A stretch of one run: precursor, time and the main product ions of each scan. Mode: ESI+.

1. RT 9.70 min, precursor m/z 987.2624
DOMINANT, 30-100%: 980.276 429.087. INTERMEDIATE, 5-30%: 963.725 355.069 299.060 503.106 359.028 415.036 239.095 655.491 291.230. MINOR, 0-5%: 281.052 432.083 507.104.

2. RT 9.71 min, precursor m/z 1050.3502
DOMINANT, 30-100%: 1021.300. INTERMEDIATE, 5-30%: 1050.351 1021.781. MINOR, 0-5%: 88.112.

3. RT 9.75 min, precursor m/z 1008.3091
DOMINANT, 30-100%: 1008.305. INTERMEDIATE, 5-30%: 963.726. MINOR, 0-5%: 655.492 291.231.

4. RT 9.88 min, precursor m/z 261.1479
DOMINANT, 30-100%: 98.976 158.012 177.041 195.052 140.001 177.007 196.021 178.045 116.983. INTERMEDIATE, 5-30%: 178.008 195.014 99.979 141.006 201.063.

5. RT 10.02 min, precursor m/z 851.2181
DOMINANT, 30-100%: 851.220. INTERMEDIATE, 5-30%: 547.766 546.759 610.873 548.771 611.878 816.662 818.644 834.673 549.777. MINOR, 0-5%: 612.884 764.613 545.756 804.623.

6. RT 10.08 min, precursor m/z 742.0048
DOMINANT, 30-100%: 742.006. INTERMEDIATE, 5-30%: 577.849 659.926. MINOR, 0-5%: 576.843 739.630.

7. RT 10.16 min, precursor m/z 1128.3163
DOMINANT, 30-100%: 1128.310. INTERMEDIATE, 5-30%: 429.088 355.070. MINOR, 0-5%: 503.107 1111.286 299.061 221.084 281.051 295.103 239.095 577.125 359.028 369.121 415.035.

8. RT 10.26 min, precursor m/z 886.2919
DOMINANT, 30-100%: 886.294 581.835. INTERMEDIATE, 5-30%: 613.891. MINOR, 0-5%: 582.838 580.828 614.894 612.884 883.454.

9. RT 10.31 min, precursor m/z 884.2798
DOMINANT, 30-100%: 884.281. INTERMEDIATE, 5-30%: 579.821 580.827 611.878 612.883 581.833. MINOR, 0-5%: 613.889 578.814 582.838 610.871 881.452.

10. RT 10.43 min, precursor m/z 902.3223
DOMINANT, 30-100%: 902.320 597.861. INTERMEDIATE, 5-30%: 613.889. MINOR, 0-5%: 598.865 596.854 614.892 612.884 899.431.

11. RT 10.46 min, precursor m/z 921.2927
DOMINANT, 30-100%: 921.299. INTERMEDIATE, 5-30%: 615.897 616.900 614.893. MINOR, 0-5%: 613.890 918.362 612.883 632.851 617.902 633.859.

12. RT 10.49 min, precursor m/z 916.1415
DOMINANT, 30-100%: 611.875 612.881 613.888. INTERMEDIATE, 5-30%: 610.871 614.893. MINOR, 0-5%: 913.397 609.921.

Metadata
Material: lipid standards
Run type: standard
Study: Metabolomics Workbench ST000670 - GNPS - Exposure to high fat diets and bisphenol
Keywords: Metabolomics Workbench, ST000670, MS analysis
Accession: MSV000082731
